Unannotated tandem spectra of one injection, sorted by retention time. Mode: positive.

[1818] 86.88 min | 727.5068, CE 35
479.8492 <276> 481.1304 <374> 516.9735 <546> 517.7181 <822> 518.4700 <401> 518.8395 <303>
519.2123 <907> 560.3170 <369> 561.2012 <502> 562.0693 <687> 562.9535 <679> 585.3623 <277>
586.3753 <428> 599.3871 <698> 600.3934 <1000> 601.4016 <488> 602.4091 <501> 612.6465 <449>
613.6905 <296> 614.7373 <604> 628.3837 <290> 629.4006 <327> 671.4893 <329> 672.4913 <475>
675.7548 <377> 677.0247 <523> 700.5173 <386> 709.4979 <273>

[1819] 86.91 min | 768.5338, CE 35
265.3135 <68> 481.1338 <108> 482.1042 <100> 516.9715 <117> 519.5897 <78> 561.1974 <192>
562.9496 <167> 563.8362 <96> 584.3893 <128> 588.3785 <71> 612.6483 <112> 614.2768 <207>
614.3986 <122> 622.4061 <85> 626.3980 <177> 639.8926 <62> 640.4140 <1000> 641.4150 <61>
642.4329 <103> 673.2260 <148> 675.7457 <132> 677.0208 <84> 709.4944 <80> 712.5043 <391>
740.5425 <241> 749.4247 <64> 750.2071 <86> 750.5255 <333>

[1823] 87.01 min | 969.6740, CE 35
479.8507 <280> 516.9746 <636> 517.7189 <611> 518.0878 <241> 519.2114 <416> 560.3185 <436>
562.9536 <426> 563.8343 <324> 610.5594 <224> 612.6515 <386> 614.2800 <522> 614.7463 <455>
673.2208 <390> 748.6443 <466> 750.2078 <378> 824.5468 <247> 828.5423 <243> 842.5522 <1000>
843.0937 <632> 913.6445 <340> 914.6614 <491> 921.4042 <265> 941.6715 <270> 942.6862 <534>
951.6676 <369> 952.6688 <974> 962.2386 <349> 964.8311 <753>

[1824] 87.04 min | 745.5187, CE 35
373.9341 <219> 373.9757 <207> 374.0007 <257> 405.1680 <219> 418.9474 <225> 450.5103 <295>
479.8530 <438> 481.1354 <627> 516.9727 <533> 517.7183 <826> 518.0954 <418> 519.2143 <1000>
519.4199 <200> 520.0953 <196> 522.2597 <224> 526.8067 <313> 539.8732 <220> 560.7654 <289>
562.0776 <392> 562.2165 <210> 562.9560 <854> 563.8347 <552> 613.6933 <568> 617.3976 <798>
656.4663 <211> 671.9606 <427> 677.0210 <647> 727.5026 <843>

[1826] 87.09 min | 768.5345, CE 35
479.8512 <114> 516.9759 <169> 517.7197 <282> 518.4644 <109> 552.8607 <105> 562.0721 <213>
562.9521 <113> 585.3868 <94> 612.6473 <153> 613.6967 <103> 614.3016 <113> 614.7344 <131>
626.3970 <150> 627.4069 <150> 640.4132 <621> 641.4172 <1000> 642.4275 <149> 643.4372 <127>
670.4153 <100> 677.0203 <129> 687.4935 <142> 710.4997 <116> 712.5103 <173> 713.5093 <409>
741.5404 <337> 750.2125 <148> 750.5248 <183> 751.5290 <355>

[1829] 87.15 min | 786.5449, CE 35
371.1879 <189> 394.7721 <190> 405.9403 <239> 451.0686 <193> 479.8542 <284> 503.1664 <246>
517.5931 <354> 517.7255 <193> 518.0888 <512> 518.8399 <529> 519.5948 <390> 560.3239 <518>
560.9250 <208> 561.6393 <198> 562.0718 <697> 562.9555 <915> 563.8362 <451> 571.7119 <185>
610.5729 <557> 612.2996 <206> 612.6497 <605> 613.6892 <523> 614.2915 <1000> 614.4005 <250>
632.6741 <211> 658.4143 <427> 750.1933 <519> 768.5320 <272>

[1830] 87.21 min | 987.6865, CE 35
275.3317 <147> 428.2992 <146> 444.7559 <147> 444.8314 <188> 481.1377 <494> 481.7852 <329>
516.7311 <291> 516.9711 <406> 517.7197 <1000> 518.1011 <253> 518.8397 <318> 520.7154 <262>
559.4452 <275> 562.0753 <644> 562.9536 <586> 612.6436 <396> 614.2772 <440> 615.7946 <274>
697.5076 <140> 840.6241 <156> 841.1406 <203> 859.5729 <224> 948.3523 <237> 959.6850 <347>
962.2556 <685> 966.1185 <311> 969.6671 <240> 979.1952 <143>

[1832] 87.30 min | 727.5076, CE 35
481.1380 <258> 516.9766 <336> 517.7200 <379> 518.4659 <211> 519.2119 <403> 560.3277 <235>
561.2004 <347> 562.0759 <380> 562.9560 <449> 563.8410 <246> 574.3766 <273> 584.3949 <256>
586.3775 <421> 600.3929 <1000> 601.4031 <634> 602.4113 <506> 612.6462 <247> 616.3830 <212>
629.3945 <319> 630.4026 <364> 672.4859 <470> 673.2294 <260> 673.4929 <342> 677.0248 <332>
700.5165 <500> 701.5211 <259> 710.5038 <751> 711.5090 <610>

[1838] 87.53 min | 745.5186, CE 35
265.2257 <111> 270.0119 <159> 278.8622 <126> 282.9970 <127> 372.0975 <110> 382.7078 <132>
407.1530 <133> 481.1392 <388> 481.2292 <114> 493.1769 <108> 503.7787 <116> 508.2063 <189>
517.4628 <137> 517.7205 <623> 518.4669 <429> 518.8430 <169> 520.7173 <184> 525.1466 <128>
560.3274 <199> 561.2002 <427> 562.9490 <321> 563.8392 <384> 614.2980 <1000> 614.7434 <488>
671.9666 <287> 673.2282 <307> 677.0266 <485> 697.1758 <141>

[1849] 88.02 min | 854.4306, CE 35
426.3436 <133> 448.2653 <187> 459.4622 <154> 479.8564 <277> 481.1397 <119> 481.3521 <119>
482.1070 <219> 509.2366 <127> 516.2373 <332> 517.7241 <459> 518.4683 <374> 519.2164 <456>
519.3444 <128> 520.7173 <183> 520.9709 <143> 521.2282 <143> 560.3251 <251> 561.1987 <506>
563.8353 <311> 610.5662 <290> 613.6921 <168> 614.2946 <1000> 665.3123 <122> 749.4255 <154>
750.2081 <503> 803.3636 <170> 843.4344 <141> 847.0798 <343>

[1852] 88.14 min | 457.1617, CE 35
118.1327 <95> 119.9282 <155> 128.9947 <92> 129.0024 <95> 166.1266 <91> 166.1375 <85>
202.0857 <76> 202.1129 <77> 202.1316 <87> 245.1904 <193> 312.2552 <77> 341.1727 <150>
348.2675 <74> 348.3073 <147> 348.3914 <129> 357.2009 <91> 384.0938 <87> 384.1525 <114>
394.8013 <80> 394.9676 <83> 403.0689 <80> 403.1112 <124> 403.2276 <1000> 403.3998 <78>
420.6998 <112> 421.2367 <478>

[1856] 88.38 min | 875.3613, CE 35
303.1026 <97> 307.8201 <107> 327.6691 <165> 340.3457 <94> 415.3315 <96> 450.6534 <112>
450.7109 <97> 450.7979 <128> 450.8665 <114> 466.3784 <94> 481.0344 <122> 481.1369 <350>
517.7199 <609> 517.8459 <165> 518.4661 <273> 518.8397 <263> 520.2164 <109> 520.4320 <109>
520.7106 <98> 560.7680 <182> 561.1986 <429> 562.5075 <109> 562.9495 <224> 563.8348 <295>
614.3110 <1000> 615.7932 <229> 633.2402 <151> 750.2103 <506>

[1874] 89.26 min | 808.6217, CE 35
313.2740 <59> 419.2748 <93> 437.2872 <11> 480.4945 <18> 480.8084 <14> 481.1339 <21>
481.7807 <14> 496.3584 <1000> 516.2376 <13> 516.9730 <35> 517.7222 <44> 518.8402 <11>
519.2145 <16> 566.2520 <28> 613.6922 <14> 614.2930 <44> 675.7626 <18> 677.0218 <23>
747.0925 <32> 748.6456 <18> 750.2087 <33>

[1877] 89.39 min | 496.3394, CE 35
163.0367 <312> 164.0121 <300> 164.0234 <259> 183.1508 <296> 183.1674 <275> 210.2493 <426>
247.8847 <328> 247.9179 <296> 247.9321 <286> 290.6917 <336> 333.8957 <324> 334.0517 <354>
347.3313 <314> 347.3597 <264> 401.4272 <361> 421.7026 <263> 446.6830 <282> 449.2911 <309>
449.3760 <471> 451.0070 <266> 451.0700 <465> 451.2839 <256> 479.8508 <748> 480.1627 <438>
480.3360 <429> 480.4925 <1000> 480.8160 <777> 480.8836 <298>

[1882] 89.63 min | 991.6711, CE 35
478.3266 <221> 481.1362 <258> 483.7250 <219> 496.3405 <1000> 517.7206 <446> 518.3538 <85>
518.8373 <99> 519.2169 <99> 520.7181 <148> 530.5961 <88> 560.7628 <122> 561.1979 <331>
563.8394 <160> 599.4368 <170> 600.4425 <308> 612.6525 <325> 614.0859 <105> 640.4711 <89>
748.6434 <337> 750.2077 <237> 788.9526 <92> 790.2612 <84> 822.4522 <136> 846.0953 <201>
921.4465 <169> 959.7061 <253> 964.8311 <309> 966.1454 <168>

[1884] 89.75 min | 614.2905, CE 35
260.9584 <212> 282.0687 <305> 284.7790 <186> 364.1067 <203> 401.8239 <185> 412.4125 <346>
421.7702 <367> 455.1149 <269> 480.2742 <207> 480.4963 <566> 481.7807 <212> 481.9376 <209>
514.3854 <178> 514.5527 <217> 516.8486 <245> 516.9767 <1000> 518.8405 <390> 519.2166 <854>
520.7188 <393> 520.7667 <199> 553.0948 <259> 560.3260 <657> 561.2028 <677> 563.8511 <406>
592.5137 <187> 610.5698 <676> 612.3101 <184> 612.6506 <696>

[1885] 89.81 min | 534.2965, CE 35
153.1934 <65> 196.0323 <39> 229.9228 <37> 241.7608 <44> 288.9282 <45> 379.7834 <42>
394.8874 <39> 443.5334 <36> 448.2910 <33> 448.3472 <36> 449.1070 <42> 449.2106 <130>
464.1130 <94> 474.8682 <37> 475.2236 <1000> 481.1348 <109> 502.3392 <38> 515.8426 <47>
516.0109 <35> 516.2342 <76> 516.2915 <32> 516.9753 <212> 517.0973 <66> 517.3490 <52>
517.8160 <39> 520.7188 <59> 520.9302 <36> 520.9844 <39>

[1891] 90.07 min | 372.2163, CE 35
114.0550 <12> 142.0499 <88> 184.0604 <1000> 185.0638 <27>

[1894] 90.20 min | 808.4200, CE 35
312.0621 <38> 313.2738 <78> 327.6636 <43> 419.2742 <93> 479.8529 <70> 483.7153 <58>
495.9632 <37> 496.3584 <1000> 516.9734 <132> 517.6044 <38> 517.7240 <61> 518.8401 <70>
519.2151 <186> 519.5959 <45> 530.1310 <34> 541.7885 <35> 560.3219 <116> 560.7573 <67>
562.9565 <165> 604.2773 <34> 612.3526 <39> 612.6500 <81> 613.8915 <35> 614.3226 <85>
661.3683 <115> 677.0250 <119> 732.8848 <37> 756.7664 <37>

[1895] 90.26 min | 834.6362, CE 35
419.2745 <63> 425.2900 <17> 481.1327 <18> 481.7803 <14> 483.7256 <15> 496.3584 <1000>
517.7162 <24> 518.0897 <15> 518.8412 <13> 519.2133 <42> 519.5878 <18> 520.3460 <13>
520.7183 <17> 527.0822 <13> 561.2015 <17> 562.9565 <38> 563.8407 <21> 564.2827 <10>
612.6495 <15> 613.6927 <13> 614.7421 <28> 615.7952 <21> 675.7589 <18> 677.0283 <26>

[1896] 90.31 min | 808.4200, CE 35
313.2740 <52> 409.4378 <23> 419.2728 <81> 437.8888 <31> 461.2517 <22> 480.4974 <43>
481.5644 <34> 496.3585 <1000> 496.5344 <22> 506.4721 <23> 516.9765 <79> 517.7211 <49>
518.4631 <86> 518.8423 <48> 520.3516 <41> 522.6124 <29> 551.3918 <35> 561.2020 <102>
613.7015 <41> 614.7419 <70> 643.3594 <58> 661.3656 <99> 677.0374 <51> 690.2101 <37>
715.3791 <58> 749.4287 <23> 789.6918 <36> 789.8198 <49>

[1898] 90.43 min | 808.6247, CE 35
313.2746 <45> 419.2739 <95> 450.5097 <41> 496.3583 <1000> 516.8553 <29> 516.9754 <73>
517.7158 <70> 518.4634 <78> 518.8498 <33> 518.9565 <25> 519.2168 <55> 519.3409 <25>
519.5949 <48> 560.3263 <70> 560.7540 <30> 562.5186 <40> 562.9553 <47> 563.8349 <59>
564.2802 <25> 608.3608 <33> 612.3780 <28> 612.6506 <88> 614.3239 <43> 677.0254 <81>
690.0334 <31> 724.5104 <24> 750.2089 <55> 790.4164 <46>

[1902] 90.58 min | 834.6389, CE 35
419.2752 <48> 496.3584 <1000> 497.3615 <96> 610.5673 <14> 612.6511 <17> 614.7450 <14>
675.7540 <18> 677.0197 <22>

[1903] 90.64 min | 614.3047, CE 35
206.1721 <181> 233.9269 <179> 279.3264 <141> 307.0076 <191> 327.6659 <144> 428.0052 <208>
479.6745 <315> 483.7183 <481> 514.3805 <173> 517.5995 <215> 518.0970 <148> 518.4647 <721>
518.9846 <161> 519.2158 <949> 519.4052 <140> 519.5881 <442> 527.4678 <259> 535.7331 <221>
552.8615 <283> 561.1957 <542> 562.0739 <1000> 564.2759 <203> 564.3506 <135> 564.5202 <150>
564.5684 <169> 602.1381 <163> 612.4022 <144> 612.6450 <685>

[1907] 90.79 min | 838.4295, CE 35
450.5075 <33> 479.8536 <38> 480.4967 <46> 481.1379 <59> 499.3260 <47> 516.9761 <102>
517.7208 <128> 518.0898 <39> 518.4658 <76> 519.2138 <122> 519.5854 <34> 520.3411 <41>
531.3476 <482> 560.3257 <67> 561.2041 <68> 562.0757 <108> 563.8361 <52> 606.3597 <55>
610.5737 <49> 612.6504 <75> 613.6937 <43> 671.9729 <39> 677.3648 <642> 691.3792 <306>
692.5506 <34> 709.3903 <1000> 763.4036 <195> 806.4240 <31>

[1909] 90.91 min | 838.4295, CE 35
327.6582 <42> 394.9237 <40> 450.5044 <52> 489.3359 <50> 502.5882 <48> 531.3474 <378>
532.3531 <58> 552.8437 <98> 562.9543 <84> 563.8417 <85> 606.3725 <52> 610.5687 <64>
612.6469 <91> 613.6921 <50> 614.7430 <110> 615.7948 <53> 675.7572 <67> 677.0234 <70>
677.3646 <600> 678.3668 <77> 691.3785 <216> 692.2173 <33> 709.3904 <1000> 710.3936 <104>
748.6471 <51> 750.2088 <66> 763.4019 <173> 777.4283 <61>

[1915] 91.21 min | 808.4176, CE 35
282.8329 <132> 351.0559 <130> 390.3454 <144> 390.4095 <157> 480.4905 <183> 496.3574 <695>
496.5164 <124> 506.2694 <131> 509.4246 <124> 517.4666 <139> 517.7203 <730> 518.0925 <371>
519.2163 <407> 519.5887 <235> 519.9697 <201> 520.2106 <147> 539.8888 <223> 560.3246 <437>
560.4427 <136> 561.6328 <223> 563.8378 <328> 566.1022 <162> 613.6965 <254> 614.3186 <1000>
630.3705 <262> 675.7600 <184> 677.0248 <587> 750.2118 <594>

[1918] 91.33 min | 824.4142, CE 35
374.2462 <142> 445.3123 <202> 480.1746 <163> 480.4937 <178> 487.9061 <132> 499.3208 <210>
516.9717 <302> 517.3255 <195> 546.3577 <212> 562.0743 <413> 562.6526 <134> 562.9554 <482>
563.8340 <224> 564.7139 <144> 574.3545 <347> 592.3685 <359> 610.5704 <219> 614.2932 <751>
614.7469 <248> 628.3635 <292> 646.3774 <1000> 703.3826 <170> 748.6403 <209> 749.0170 <107>
749.3823 <216> 750.2128 <376> 751.7860 <138> 806.4076 <227>

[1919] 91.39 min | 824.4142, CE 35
445.3052 <145> 463.3198 <168> 480.4937 <208> 483.7250 <167> 499.3243 <204> 516.9760 <135>
517.3313 <278> 519.2146 <394> 546.3644 <136> 556.3419 <131> 560.3266 <219> 562.0788 <333>
574.3558 <353> 592.3655 <248> 610.5687 <183> 614.7472 <259> 615.7961 <158> 628.3630 <282>
646.3759 <1000> 647.3845 <132> 672.2603 <154> 674.4909 <152> 675.7540 <252> 677.0214 <202>
678.3455 <152> 703.3842 <168> 749.3884 <216> 806.4118 <238>

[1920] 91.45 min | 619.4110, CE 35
194.8323 <104> 394.8093 <135> 423.0428 <103> 423.2642 <1000> 425.3016 <155> 468.7565 <128>
483.7245 <224> 517.4742 <111> 517.6038 <101> 517.7214 <650> 518.2057 <102> 519.2131 <410>
519.5865 <321> 520.5903 <114> 520.7242 <143> 535.9121 <119> 548.8275 <105> 552.9556 <101>
559.4468 <242> 560.7635 <243> 562.9563 <669> 587.4272 <186> 610.5657 <245> 613.7072 <106>
613.9332 <115> 614.2736 <184> 614.3325 <148> 614.7450 <488>

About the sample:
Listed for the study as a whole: Petroselinum crispum, blank sample
MS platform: LTQ-FT (Thermo Fisher Scientific)
Sample: organism: Petroselinum crispum; treatment: cultivation shelf grown; cultivar: Paramount; tissue: root
Title: LC-MS analysis of parsley
